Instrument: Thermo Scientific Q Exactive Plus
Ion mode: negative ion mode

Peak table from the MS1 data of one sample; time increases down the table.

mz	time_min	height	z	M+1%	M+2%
275.1041	6.66	4.1e5	1	15	-
250.1088	6.67	4.9e5	1	14	-
329.1245	6.67	1.1e5	-	-	-
146.9660	6.68	5.1e5	-	-	-
358.1987	6.69	5.9e5	1	18	6
348.1667	6.69	1.9e5	1	19	-
287.1867	6.70	2.6e5	1	15	-
277.1560	6.71	4.9e5	1	15	-
607.3189	6.71	9.8e4	-	-	-
345.2109	6.71	8.9e4	1	18	-
146.9661	6.71	5.0e5	-	-	-
247.1554	6.71	1.4e5	1	13	-
357.2148	6.71	1.1e5	1	14	-
372.2141	6.71	1.0e5	1	23	-
314.2090	6.71	9.0e4	1	15	-
332.1620	6.73	8.0e4	-	-	-
547.2974	6.75	1.2e5	1	27	-
330.2037	6.75	1.0e5	1	18	-
146.9660	6.76	4.6e5	-	-	-
561.2766	6.76	3.1e5	1	26	7
209.0821	6.77	2.2e5	1	11	-
367.1612	6.77	1.9e5	1	15	-
319.0826	6.78	8.5e4	-	-	-
217.1083	6.79	5.6e5	1	11	-
206.0825	6.79	1.8e5	1	11	-
330.1350	6.80	5.1e5	1	20	3
393.1307	6.80	1.8e5	1	19	-
176.0355	6.81	4.8e5	1	7	-
253.0720	6.81	1.8e5	1	13	-
132.0456	6.81	1.1e5	-	-	-
244.1556	6.82	1.5e5	1	14	-
227.1291	6.84	3.8e5	1	12	-
203.1291	6.85	2.3e5	1	9	-
300.1931	6.85	1.4e5	1	15	-
314.2088	6.85	1.1e5	1	13	-
243.1239	6.85	8.9e4	1	14	-
159.0664	6.85	7.5e5	1	7	-
361.1408	6.85	1.3e5	1	20	-
241.1084	6.86	3.8e5	1	13	-
333.1459	6.86	1.6e5	1	19	9
369.1669	6.87	1.0e5	1	17	6
386.1570	6.87	9.8e4	1	17	-
112.9856	6.88	7.9e5	-	-	-
215.1290	6.88	1.3e5	1	12	-
207.0665	6.90	8.5e5	1	11	-
184.0981	6.90	8.5e5	1	10	-
321.1458	6.90	4.4e5	1	18	-
505.2116	6.90	8.4e4	1	26	-
312.1204	6.90	8.4e4	-	-	-
491.2292	6.93	3.6e5	1	25	4
651.3448	6.93	8.9e4	1	33	-
544.2451	6.95	2.2e5	1	26	4
358.1987	6.95	1.8e5	1	15	-
183.1028	6.95	8.8e4	1	10	-
146.9661	6.96	5.3e5	-	-	-
263.1404	6.97	1.9e5	1	14	-
511.1613	6.97	9.2e4	1	32	-
276.1277	6.98	1.0e5	1	11	-
195.0665	6.99	2.7e5	1	10	-
591.3236	6.99	2.9e5	1	28	6
608.3137	6.99	1.3e5	1	22	-
688.3236	6.99	9.9e4	1	38	-
605.3029	7.01	3.7e5	1	26	5
603.3282	7.01	1.4e5	1	37	-
147.0452	7.01	2.0e5	1	11	-
287.1866	7.02	2.5e5	1	14	-
553.1753	7.04	3.2e5	1	30	-
225.0770	7.04	1.3e5	1	14	-
123.0452	7.04	1.1e5	-	-	-
363.1088	7.04	9.2e4	1	24	-
146.9660	7.04	5.2e5	-	-	-
227.1291	7.06	1.3e5	-	-	-
146.9660	7.08	5.0e5	-	-	-
299.1138	7.08	3.2e5	1	14	-
261.1346	7.08	2.0e5	1	14	-
209.0821	7.09	8.7e5	1	12	-
211.0614	7.09	5.5e5	1	10	-
121.0659	7.09	3.7e5	1	9	-
246.0756	7.09	2.3e5	1	13	-
233.0433	7.09	2.2e5	1	10	-
119.0502	7.09	1.9e5	1	8	-
327.0835	7.09	1.1e5	1	19	-
346.1510	7.12	1.8e5	-	-	-
311.1406	7.13	8.8e4	1	22	-
145.0872	7.14	1.0e5	1	8	-
695.3711	7.14	8.0e4	1	29	10
359.1140	7.16	5.2e5	1	19	-
203.1292	7.16	2.2e5	1	10	-
571.1860	7.16	1.8e5	1	26	-
405.1195	7.16	8.0e4	1	21	-
377.1721	7.19	1.7e5	1	22	-
635.3497	7.22	5.7e5	1	31	8
185.0821	7.22	2.1e5	1	8	-
652.3400	7.22	1.9e5	1	29	-
241.8993	7.22	1.3e5	-	-	-
146.9661	7.22	6.3e5	-	-	-
255.0877	7.22	1.3e5	1	12	-
275.1503	7.22	8.9e4	-	-	-
101.0608	7.22	8.9e4	-	-	-
285.1711	7.22	8.1e4	1	16	-
253.0721	7.24	4.0e5	1	12	-
649.3292	7.24	3.9e5	1	27	8
164.0355	7.24	2.0e5	1	6	-
311.0677	7.24	8.0e4	1	18	-
449.2772	7.25	1.3e5	1	27	-
218.0860	7.26	7.1e5	1	9	4
146.9661	7.29	5.1e5	-	-	-
273.1347	7.29	3.1e5	1	13	-
392.1830	7.29	1.5e5	1	22	-
255.1241	7.31	1.5e5	1	15	-
246.0752	7.32	5.3e5	2	27	-
305.1510	7.32	2.7e5	1	18	-
171.0665	7.32	1.9e5	1	8	-
327.0878	7.32	1.3e5	1	20	-
164.0719	7.32	1.1e5	1	9	-
361.2235	7.33	4.1e5	-	-	-
439.0707	7.33	1.2e5	1	20	-
218.0822	7.34	1.7e5	1	14	-
414.1198	7.34	1.4e5	1	23	-
603.3237	7.35	9.1e5	1	28	7
393.0653	7.35	8.1e5	1	19	4
335.1537	7.35	2.5e5	1	16	-
299.1139	7.35	9.9e4	-	-	-
329.1033	7.37	7.5e5	1	20	3
217.1083	7.37	2.4e5	1	12	-
146.9661	7.38	4.9e5	-	-	-
331.1401	7.40	2.5e5	1	19	5
316.1669	7.40	1.3e5	1	18	-
347.1139	7.41	2.7e5	1	18	-
679.3759	7.43	8.2e5	1	33	9
696.3661	7.43	1.9e5	1	33	-
197.8082	7.43	8.2e4	-	-	-
146.9660	7.44	5.2e5	-	-	-
526.2850	7.44	1.0e5	1	36	-
693.3554	7.44	4.0e5	1	32	10
518.2763	7.46	1.4e5	1	27	-
540.3045	7.46	1.3e5	1	29	-
287.1504	7.47	1.3e5	1	16	-
289.1660	7.47	9.2e4	1	16	-
146.9661	7.48	5.6e5	-	-	-
204.0668	7.48	8.9e5	1	13	-
303.0990	7.48	1.4e5	1	20	-
243.1716	7.53	1.7e5	1	13	-
647.3497	7.55	7.7e5	1	31	8
267.0513	7.56	1.4e5	1	14	-
317.1146	7.56	8.6e4	1	17	-
305.1509	7.57	4.0e5	1	17	-
495.2604	7.57	1.4e5	1	29	-
209.0821	7.58	2.0e5	1	13	-
307.1665	7.58	1.9e5	1	16	-
359.1140	7.58	1.2e5	1	19	-
215.0328	7.59	2.1e5	1	10	-
369.1669	7.59	1.6e5	1	17	-
286.1663	7.59	1.3e5	1	16	-
136.0766	7.59	8.8e4	-	-	-
239.0563	7.60	2.0e5	1	13	-
386.1570	7.60	1.5e5	1	16	-
740.3926	7.61	2.0e5	1	37	10
393.0653	7.61	1.6e5	1	18	-
173.0821	7.61	1.3e5	-	-	-
197.8082	7.61	9.2e4	-	-	-
415.2024	7.62	3.2e5	1	17	4
153.0922	7.62	3.0e5	1	8	-
197.0821	7.62	1.5e5	1	12	-
255.1242	7.62	1.1e5	1	15	-
478.1982	7.62	8.3e4	1	22	-
737.3819	7.64	3.9e5	1	38	9
319.1667	7.64	1.5e5	1	19	-
209.0458	7.65	9.1e4	-	-	-
493.2449	7.66	9.0e4	1	29	-
383.1827	7.66	8.4e4	1	22	-
546.1887	7.67	1.6e5	1	30	-
385.1695	7.67	1.2e5	1	19	-
241.1449	7.67	8.8e4	1	15	-
386.1570	7.69	1.5e5	1	18	-
146.9661	7.70	5.7e5	-	-	-
261.1611	7.70	1.6e5	-	-	-
136.0766	7.70	8.6e4	-	-	-
297.0982	7.71	3.9e5	1	15	-
285.1710	7.71	8.5e4	1	18	-
479.2654	7.71	8.8e4	1	32	-
691.3759	7.74	7.1e5	1	31	9
375.1088	7.74	3.1e5	1	20	-
259.1189	7.74	8.9e4	-	-	-
229.1083	7.75	2.4e5	1	14	-
335.1617	7.75	1.5e5	1	23	-
245.1397	7.76	3.1e5	1	13	-
378.1561	7.78	1.5e5	1	21	-
498.2251	7.78	8.2e4	1	31	-
146.9660	7.79	5.7e5	-	-	-
112.9857	7.79	9.0e5	-	-	-
387.1089	7.79	2.7e5	1	20	-
784.4416	7.79	2.1e5	1	33	10
151.0765	7.79	1.1e5	1	11	-
514.2848	7.79	9.5e4	1	30	-
204.0668	7.79	8.4e4	1	13	-
313.1298	7.80	8.2e4	1	15	-
271.1555	7.81	1.0e5	1	15	-
319.1303	7.82	8.5e4	1	16	-
781.4308	7.83	3.2e5	1	40	12
